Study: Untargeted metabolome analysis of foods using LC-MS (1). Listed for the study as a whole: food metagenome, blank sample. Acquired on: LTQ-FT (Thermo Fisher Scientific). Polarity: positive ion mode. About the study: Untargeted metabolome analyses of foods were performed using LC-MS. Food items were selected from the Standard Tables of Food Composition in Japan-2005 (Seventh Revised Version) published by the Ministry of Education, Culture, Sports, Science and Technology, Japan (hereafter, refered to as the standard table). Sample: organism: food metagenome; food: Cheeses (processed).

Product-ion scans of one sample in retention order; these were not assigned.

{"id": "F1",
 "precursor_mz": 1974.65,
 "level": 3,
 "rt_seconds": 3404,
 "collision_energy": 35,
 "ms2": [[1906.1697, 100], [1936.7725, 22], [1883.0107, 18], [1931.0840, 13], [1914.8889, 9], [1956.2688, 7], [1905.0415, 7], [1966.3503, 7], [1870.9812, 6], [1931.8296, 6], [1901.5901, 5], [1894.3540, 5], [1959.0193, 4], [1937.9343, 4], [1957.4131, 3], [1853.2864, 3]]}

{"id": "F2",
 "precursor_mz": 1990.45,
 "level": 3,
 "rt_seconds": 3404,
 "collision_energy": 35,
 "ms2": [[1985.6382, 100], [1988.0588, 90], [1921.6790, 88], [1939.5513, 57], [1974.1519, 40], [1932.0989, 19], [1914.0657, 15], [1955.4373, 12], [1981.2937, 10], [1971.6824, 10], [1925.9836, 8], [1961.9553, 8], [1969.1768, 8], [1964.4641, 6], [1982.1296, 6], [1933.6699, 5], [1948.3438, 5], [1976.1926, 4]]}

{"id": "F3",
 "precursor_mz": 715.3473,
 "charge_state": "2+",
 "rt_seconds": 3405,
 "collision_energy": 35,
 "ms2": [[1057.5414, 100], [908.5173, 17], [543.3018, 11], [373.1944, 11], [273.9529, 10], [640.8203, 8], [1280.0765, 8], [997.9835, 7], [665.1874, 7], [1085.7712, 7], [997.1892, 7], [749.3541, 6], [955.2350, 6], [1280.6864, 4], [583.5117, 4], [1086.7659, 4], [915.7571, 4]]}

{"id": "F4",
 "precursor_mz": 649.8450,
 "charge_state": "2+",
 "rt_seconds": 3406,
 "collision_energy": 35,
 "ms2": [[1133.5323, 100], [567.3389, 96], [737.3302, 58], [562.2031, 54], [1034.3990, 54], [981.4587, 50], [887.4111, 37], [788.4052, 22], [517.6927, 13], [247.0665, 11], [412.2122, 9], [318.1035, 9], [219.1842, 6], [553.5027, 5], [511.5944, 4], [265.0374, 4], [346.0351, 3], [510.8802, 3]]}

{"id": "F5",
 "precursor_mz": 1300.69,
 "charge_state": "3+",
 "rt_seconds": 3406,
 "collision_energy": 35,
 "ms2": [[1134.4857, 100], [982.5045, 85], [1053.5435, 42], [1035.5215, 34], [888.4880, 28], [981.4341, 28], [1981.9098, 23], [1135.5630, 22], [1954.4845, 21], [983.5624, 21], [887.4457, 20], [1953.1848, 19], [738.4603, 19], [817.3317, 18], [1133.6475, 17], [1856.6320, 14], [1906.8622, 14], [1968.5671, 14]]}

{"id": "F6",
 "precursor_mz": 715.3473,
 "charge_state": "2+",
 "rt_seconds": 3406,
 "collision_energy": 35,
 "ms2": [[1057.5325, 100], [373.0741, 23], [908.5535, 21], [1280.3715, 17], [640.8151, 9], [274.0273, 8], [955.3812, 5], [475.2702, 5], [665.4853, 5], [583.3835, 4], [246.1140, 4], [1085.6985, 3], [529.3142, 3], [1058.6941, 3], [997.6882, 3]]}

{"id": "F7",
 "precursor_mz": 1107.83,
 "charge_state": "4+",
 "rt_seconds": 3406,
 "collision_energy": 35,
 "ms2": [[1945.0021, 100], [1992.5691, 80], [1980.0490, 53], [1983.8914, 40], [1993.8289, 39], [1968.0100, 39], [1977.4454, 35], [1926.6571, 30], [1880.5222, 25], [1972.3206, 19], [1999.9340, 15], [1988.9047, 15], [1089.1624, 11], [1970.5206, 11], [1942.1892, 11], [1933.9874, 10], [1824.7008, 8], [1838.0066, 7]]}

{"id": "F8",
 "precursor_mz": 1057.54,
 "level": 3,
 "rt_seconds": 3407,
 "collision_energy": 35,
 "ms2": [[908.5712, 100], [583.3665, 85], [809.5586, 67], [880.4966, 27], [453.0881, 20], [344.3669, 19], [890.5039, 14], [468.6307, 13], [565.5377, 12], [1039.4980, 12], [635.5032, 12], [911.3573, 12], [550.3997, 11], [681.5032, 11], [796.8234, 9], [891.2889, 9], [472.1354, 9], [585.3531, 8]]}

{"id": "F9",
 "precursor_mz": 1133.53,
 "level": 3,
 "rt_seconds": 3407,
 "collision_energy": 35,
 "ms2": [[1034.6053, 100], [1115.5088, 95], [1044.5142, 65], [641.4835, 64], [816.4158, 51], [552.4475, 50], [808.3937, 48], [963.4047, 47], [887.7338, 44], [1088.5161, 35], [423.4347, 27], [842.3287, 27], [562.4485, 26], [889.6000, 24], [1105.6726, 23], [491.4720, 23], [1097.6429, 18], [991.4038, 17]]}

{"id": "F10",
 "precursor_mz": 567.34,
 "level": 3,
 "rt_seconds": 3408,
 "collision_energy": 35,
 "ms2": [[517.6540, 100], [493.7996, 15], [542.4885, 13], [328.2519, 11], [503.6849, 11], [531.8307, 11], [549.3293, 10], [171.8656, 9], [519.2247, 7], [218.7308, 4], [519.8398, 4], [247.1821, 4]]}

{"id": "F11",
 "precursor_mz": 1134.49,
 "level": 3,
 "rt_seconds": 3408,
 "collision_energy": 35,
 "ms2": [[890.1083, 100], [1035.8076, 89], [808.3436, 75], [1106.6445, 66], [564.2214, 64], [1115.6661, 63], [1116.7489, 45], [816.3599, 40], [964.5488, 37], [719.6787, 35], [663.2946, 34], [542.4147, 33], [717.2983, 33], [1017.4442, 30], [942.3802, 29], [845.6554, 27], [1063.4717, 24], [770.1781, 24]]}

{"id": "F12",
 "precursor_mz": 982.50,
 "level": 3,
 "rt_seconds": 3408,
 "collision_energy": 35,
 "ms2": [[817.3947, 100], [673.5476, 31], [571.1442, 20], [816.5543, 17], [460.9069, 12], [280.4663, 9], [674.4286, 8], [798.6438, 7], [718.3167, 6], [835.9044, 6], [717.6143, 6], [815.8827, 6], [361.4966, 5], [570.4725, 4]]}

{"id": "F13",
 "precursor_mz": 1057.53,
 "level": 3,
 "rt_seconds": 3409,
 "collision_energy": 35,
 "ms2": [[908.5537, 100], [583.4054, 97], [809.6062, 36], [455.4274, 17], [472.4131, 17], [453.1194, 17], [475.3685, 16], [566.4404, 14], [891.2828, 12], [712.6616, 11], [880.6013, 10], [863.4446, 10], [890.6340, 10], [427.5132, 9], [763.5193, 8], [567.4151, 7], [792.1613, 7], [437.2165, 7]]}

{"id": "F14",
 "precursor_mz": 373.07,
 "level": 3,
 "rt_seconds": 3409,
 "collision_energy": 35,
 "ms2": [[274.0256, 100], [345.0398, 14], [246.0982, 10], [344.3727, 4]]}

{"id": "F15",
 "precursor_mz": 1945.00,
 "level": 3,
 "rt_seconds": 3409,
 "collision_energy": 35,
 "ms2": [[1875.2363, 100], [1929.0627, 72], [1943.3613, 35], [1900.8186, 20], [1881.6538, 15], [1864.8921, 12], [1929.6963, 12], [1844.9958, 11], [1941.3049, 9], [1893.8232, 8], [1876.3425, 6], [1858.2739, 6], [1811.8030, 5], [1848.4978, 5], [1812.5037, 5], [1901.5801, 4], [1768.8801, 4], [1936.9812, 3]]}

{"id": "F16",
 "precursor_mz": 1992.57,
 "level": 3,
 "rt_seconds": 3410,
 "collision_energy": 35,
 "ms2": [[1927.3589, 100], [1816.1560, 59], [1940.8027, 26], [1990.9548, 26], [1982.2480, 24], [1979.6975, 23], [1962.2146, 21], [1932.0725, 17], [1958.9246, 15], [1948.8516, 12], [1985.1191, 12], [1904.4412, 12], [1902.7686, 10], [1829.2288, 9], [1989.5505, 9], [1985.9229, 9], [1984.2205, 9], [1968.2803, 8]]}

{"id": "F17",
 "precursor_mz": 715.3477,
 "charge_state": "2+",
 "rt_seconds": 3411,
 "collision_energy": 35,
 "ms2": [[1057.6313, 100], [1280.4667, 21], [373.1578, 16], [908.4175, 15], [665.2698, 14], [543.2560, 11], [997.0919, 10], [1085.4766, 9], [955.2527, 8], [475.3745, 7], [658.0150, 5], [640.7803, 5], [909.6181, 4], [583.3927, 4], [692.3513, 4], [790.2017, 3], [273.9569, 3], [641.5826, 3]]}

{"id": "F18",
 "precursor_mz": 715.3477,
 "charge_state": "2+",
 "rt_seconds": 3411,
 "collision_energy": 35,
 "ms2": [[1057.5878, 100], [373.1663, 27], [908.5997, 17], [1280.3989, 17], [1058.6768, 15], [274.0298, 10], [640.7654, 9], [955.4031, 7], [246.1288, 5], [1281.3290, 3]]}

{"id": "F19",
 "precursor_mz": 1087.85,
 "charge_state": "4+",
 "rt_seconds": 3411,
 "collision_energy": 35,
 "ms2": [[1981.8763, 100], [1939.8782, 95], [1985.7050, 77], [1936.6586, 70], [1980.4152, 66], [1944.2537, 62], [1951.4817, 56], [1971.6130, 44], [1937.5197, 43], [1950.5280, 34], [1941.6002, 33], [1903.5126, 29], [1955.1803, 28], [1929.5764, 24], [1983.6732, 24], [1923.9691, 19], [1813.3743, 19], [1952.9875, 18]]}

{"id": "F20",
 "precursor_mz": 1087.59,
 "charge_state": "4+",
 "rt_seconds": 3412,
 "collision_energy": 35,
 "ms2": [[1945.1370, 100], [1955.7512, 88], [1999.1913, 87], [1938.5896, 74], [1985.6591, 72], [1992.8547, 68], [1994.2001, 64], [1991.7196, 51], [1969.1292, 41], [1901.8898, 39], [1982.2787, 28], [1978.9957, 27], [1973.8051, 27], [1072.7638, 26], [1813.9509, 22], [1923.7424, 21], [1956.8993, 20], [1962.4500, 18]]}

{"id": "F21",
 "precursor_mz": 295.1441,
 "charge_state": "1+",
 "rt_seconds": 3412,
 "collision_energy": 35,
 "ms2": [[267.1276, 100], [119.9927, 34], [250.2106, 8]]}

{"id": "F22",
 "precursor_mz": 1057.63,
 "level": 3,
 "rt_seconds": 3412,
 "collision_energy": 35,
 "ms2": [[908.5981, 100], [583.4694, 83], [809.5308, 33], [880.6003, 18], [425.1505, 18], [566.4330, 13], [1040.5952, 13], [472.4736, 12], [811.4781, 11], [453.2202, 10], [555.8007, 9], [891.8470, 9], [585.3810, 7], [1039.7750, 6], [538.3328, 6], [408.0277, 6], [427.6742, 6], [514.5062, 6]]}

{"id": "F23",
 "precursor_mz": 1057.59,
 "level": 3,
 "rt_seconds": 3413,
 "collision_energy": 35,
 "ms2": [[908.4548, 100], [583.4001, 100], [880.5100, 38], [809.4896, 34], [455.1982, 24], [453.1147, 16], [1039.5894, 15], [1040.6528, 15], [585.2762, 11], [566.3022, 11], [425.1668, 11], [474.9393, 10], [537.9211, 9], [890.6305, 9], [427.2923, 8], [960.4263, 8], [486.3893, 7], [342.3050, 5]]}

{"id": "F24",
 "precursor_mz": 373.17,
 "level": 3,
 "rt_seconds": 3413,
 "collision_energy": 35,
 "ms2": [[273.9815, 100], [344.7852, 27], [246.0023, 5]]}

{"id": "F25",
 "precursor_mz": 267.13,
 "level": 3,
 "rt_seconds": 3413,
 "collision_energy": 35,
 "ms2": [[222.1068, 100], [120.0497, 87], [130.0675, 4]]}

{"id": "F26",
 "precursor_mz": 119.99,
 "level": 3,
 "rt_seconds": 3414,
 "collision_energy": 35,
 "ms2": [[92.8497, 100]]}

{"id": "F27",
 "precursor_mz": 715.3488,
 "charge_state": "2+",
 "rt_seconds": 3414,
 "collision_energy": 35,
 "ms2": [[1057.5719, 100], [908.5068, 24], [1280.3529, 23], [373.0729, 22], [997.2316, 15], [1085.5349, 11], [640.7493, 10], [665.1756, 9], [583.2975, 9], [1086.5288, 9], [955.2145, 7], [543.2296, 7], [475.4105, 6], [273.8664, 6], [809.4752, 5], [529.3307, 5], [740.4928, 4], [947.8362, 3]]}

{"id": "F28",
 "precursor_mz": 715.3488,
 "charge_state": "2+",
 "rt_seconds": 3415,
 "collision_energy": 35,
 "ms2": [[1057.5548, 100], [373.1480, 24], [908.5451, 16], [1280.4030, 12], [640.7255, 10], [955.3183, 6], [475.2745, 6], [273.9789, 5], [246.0578, 4], [583.4114, 4], [1058.6521, 3], [529.2621, 3]]}

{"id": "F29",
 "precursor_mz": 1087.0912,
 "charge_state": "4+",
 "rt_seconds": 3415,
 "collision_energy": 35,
 "ms2": [[1983.6246, 100], [1999.2922, 90], [1838.4091, 25], [1995.9656, 24], [1954.3033, 23], [1966.7404, 21], [1869.9235, 17], [1846.2426, 17], [1991.6122, 15], [1878.4340, 13], [1913.6560, 13], [1996.9557, 13], [1945.6490, 12], [1980.9572, 11], [1985.8380, 10], [1030.5120, 9], [1968.0782, 9], [1988.4642, 9]]}

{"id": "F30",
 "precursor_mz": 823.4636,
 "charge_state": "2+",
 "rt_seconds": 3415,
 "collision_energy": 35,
 "ms2": [[1039.5835, 100], [607.2447, 62], [508.1733, 18], [758.0096, 18], [908.4262, 11], [1138.5768, 9], [1189.4241, 6], [457.3635, 5], [1040.6450, 4], [1237.6464, 4], [709.3644, 3]]}
